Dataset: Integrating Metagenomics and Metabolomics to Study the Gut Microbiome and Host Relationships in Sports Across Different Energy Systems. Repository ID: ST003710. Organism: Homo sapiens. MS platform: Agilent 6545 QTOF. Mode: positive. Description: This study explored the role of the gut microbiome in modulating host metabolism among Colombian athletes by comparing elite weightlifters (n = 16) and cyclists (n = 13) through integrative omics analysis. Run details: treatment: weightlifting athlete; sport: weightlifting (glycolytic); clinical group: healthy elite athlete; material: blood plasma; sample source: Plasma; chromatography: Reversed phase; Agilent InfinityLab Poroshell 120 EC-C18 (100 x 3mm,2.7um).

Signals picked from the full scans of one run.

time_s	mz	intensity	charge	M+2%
289	149.045	2.7e3	-	-
292	206.917	1.4e3	-	-
296	548.328	2.9e3	1	-
296	135.080	1.2e3	-	-
297	67.998	1.5e3	-	-
297	959.964	1.2e3	-	-
298	222.113	1.8e3	-	-
299	103.054	1.7e3	-	-
300	679.512	5.0e3	-	-
300	114.091	1.6e3	-	-
306	592.355	3.7e3	-	-
307	444.244	2.8e3	-	-
311	504.047	2.2e3	-	-
315	636.381	4.3e3	-	-
316	103.054	4.8e3	-	-
316	117.058	1.2e3	-	-
317	77.039	1.9e3	-	-
318	93.984	1.5e3	-	-
320	488.271	3.5e3	1	-
321	97.953	1.5e3	-	-
322	98.994	2.6e3	-	-
323	601.266	3.6e3	1	-
323	680.405	2.2e3	-	-
325	73.938	1.4e3	-	-
327	227.128	2.4e3	-	-
331	299.139	5.5e3	-	-
331	532.296	4.7e3	1	-
331	568.244	4.1e3	-	-
331	584.262	3.9e3	-	-
331	287.138	2.9e3	-	-
331	121.072	1.4e3	-	-
332	300.147	5.9e3	-	-
332	286.131	3.9e3	-	-
332	285.124	3.4e3	-	-
332	293.140	3.3e3	-	-
332	279.141	1.9e3	2	-
332	583.255	1.9e3	-	-
332	639.188	1.4e3	-	-
333	585.373	1.9e3	-	-
333	102.091	1.6e3	-	-
339	255.212	1.6e3	-	-
341	576.323	5.5e3	1	-
341	149.023	2.7e3	-	-
341	84.938	1.6e3	-	-
344	363.216	1.4e3	-	-
349	620.349	6.9e3	1	-
351	119.089	1.4e3	-	-
354	286.202	2.5e3	-	-
355	91.955	1.2e3	-	-
356	100.956	1.4e3	-	-
356	75.974	1.3e3	-	-
357	310.201	4.3e3	1	-
357	664.376	4.1e3	-	-
360	464.193	2.9e3	-	-
362	135.044	4.5e3	-	-
362	300.217	2.2e3	-	-
363	299.140	1.5e3	-	-
364	708.400	1.8e3	-	-
364	77.941	1.5e3	-	-
368	560.306	2.1e3	-	-
368	77.039	2.1e3	-	-
368	70.942	1.9e3	-	-
369	595.349	2.9e3	-	-
373	273.221	6.8e3	-	-
373	255.211	4.3e3	-	-
374	488.052	1.4e3	-	-
374	299.139	1.3e3	-	-
375	84.937	1.4e3	-	-
375	490.048	1.2e3	-	-
378	251.129	1.4e3	-	-
379	121.064	5.0e3	1	-
379	327.196	3.0e3	-	-
379	269.191	2.0e3	-	-
379	118.943	1.2e3	-	-
380	105.070	1.3e3	-	-
381	255.211	3.6e3	-	-
381	229.144	2.4e3	-	-
382	361.202	7.4e3	-	-
382	332.244	7.4e3	-	-
384	300.218	1.9e3	-	-
384	99.959	1.4e3	-	-
385	310.202	3.5e3	-	-
387	332.243	3.0e3	-	-
390	158.154	2.0e3	-	-
390	112.099	1.2e3	-	-
393	312.217	1.3e3	1	-
393	109.101	1.3e3	-	-
393	296.005	1.2e3	-	-
394	470.040	2.4e3	-	-
394	294.008	2.3e3	-	-
394	472.039	1.6e3	-	-
395	488.051	3.7e3	1	88
395	231.044	2.7e3	-	-
395	266.013	1.3e3	-	-
395	102.013	1.2e3	-	-
400	221.190	3.3e3	1	-
400	97.008	1.4e3	-	-
400	100.957	1.4e3	-	-
407	314.233	2.8e3	1	-
407	307.203	1.6e3	-	-
409	299.110	2.7e3	-	-
409	157.050	1.8e3	-	-
412	312.217	1.2e3	-	-
414	270.279	1.4e3	-	-
416	243.006	1.4e3	-	-
417	102.013	1.2e3	-	-
419	253.195	7.1e3	-	-
419	464.120	2.9e3	1	-
419	270.199	2.5e3	-	-
419	505.146	2.5e3	-	-
419	346.010	2.2e3	-	-
419	209.154	1.6e3	-	-
419	119.088	1.4e3	-	-
419	147.117	1.3e3	-	-
419	121.101	1.2e3	-	-
422	100.957	1.5e3	-	-
424	122.054	1.7e3	-	-
425	109.101	2.4e3	-	-
425	102.092	1.3e3	-	-
427	103.055	2.5e3	-	-
427	73.938	1.2e3	-	-
430	181.159	1.4e3	-	-
431	151.076	5.0e3	-	-
431	198.186	3.7e3	-	-
431	266.174	2.3e3	-	-
431	95.086	1.3e3	-	-
434	255.159	2.0e3	-	-
434	430.296	1.3e3	-	-
435	294.168	1.8e3	-	-
435	163.148	1.2e3	-	-
436	347.221	3.2e3	-	-
436	140.068	1.3e3	-	-
437	283.242	4.7e3	1	-
437	119.089	1.3e3	-	-
438	156.975	1.3e3	-	-
440	77.039	1.8e3	-	-
441	149.060	1.2e3	-	-
442	358.259	1.3e3	-	-
442	105.033	1.2e3	-	-
443	414.302	2.9e3	-	-
443	161.096	1.4e3	-	-
445	777.692	2.1e3	-	-
447	97.952	1.2e3	-	-
448	255.211	1.7e3	-	-
448	73.938	1.3e3	-	-
449	72.946	1.9e3	-	-
450	414.301	4.1e3	1	-
450	246.152	2.3e3	-	-
451	181.086	8.4e3	-	-
452	948.511	5.3e3	-	-
452	737.400	3.5e3	-	-
452	664.163	2.8e3	-	-
452	512.269	2.2e3	-	-
452	715.606	2.2e3	-	-
452	919.782	2.2e3	-	-
452	804.811	1.8e3	2	-
452	1072.743	1.5e3	-	-
452	948.281	1.4e3	-	-
452	919.496	1.2e3	-	-
453	737.512	8.9e3	3	-
453	737.735	8.7e3	-	-
453	830.201	4.8e3	-	-
453	804.935	3.8e3	-	-
453	663.963	3.4e3	-	-
453	663.864	2.5e3	-	-
453	919.924	2.4e3	-	-
453	919.640	2.1e3	-	-
453	829.321	1.8e3	-	-
453	920.068	1.8e3	-	-
453	948.316	1.5e3	3	-
453	948.426	1.3e3	-	-
454	829.449	5.2e3	1	-
454	947.795	4.4e3	1	-
454	738.068	3.8e3	-	-
454	664.062	2.9e3	-	-
454	829.749	1.8e3	-	-
454	663.762	1.6e3	-	-
454	804.682	1.5e3	2	-
454	1073.076	1.4e3	-	-
454	715.721	1.3e3	-	-
455	568.245	6.1e3	1	-
455	299.139	5.8e3	-	-
455	285.124	4.5e3	-	-
455	584.263	3.8e3	-	-
455	607.252	2.6e3	-	-
455	805.060	2.5e3	-	-
455	583.256	2.3e3	-	-
455	920.210	2.3e3	-	-
455	638.181	2.0e3	-	-
455	637.174	2.0e3	-	-
455	947.652	1.8e3	-	-
455	715.504	1.8e3	3	-
455	639.189	1.5e3	-	-
456	947.938	6.9e3	-	-
456	207.174	2.6e3	-	-
457	128.951	1.2e3	-	-
459	251.129	2.0e3	-	-
460	209.117	4.3e3	-	-
460	1047.730	2.1e3	-	-
460	1047.949	1.8e3	-	-
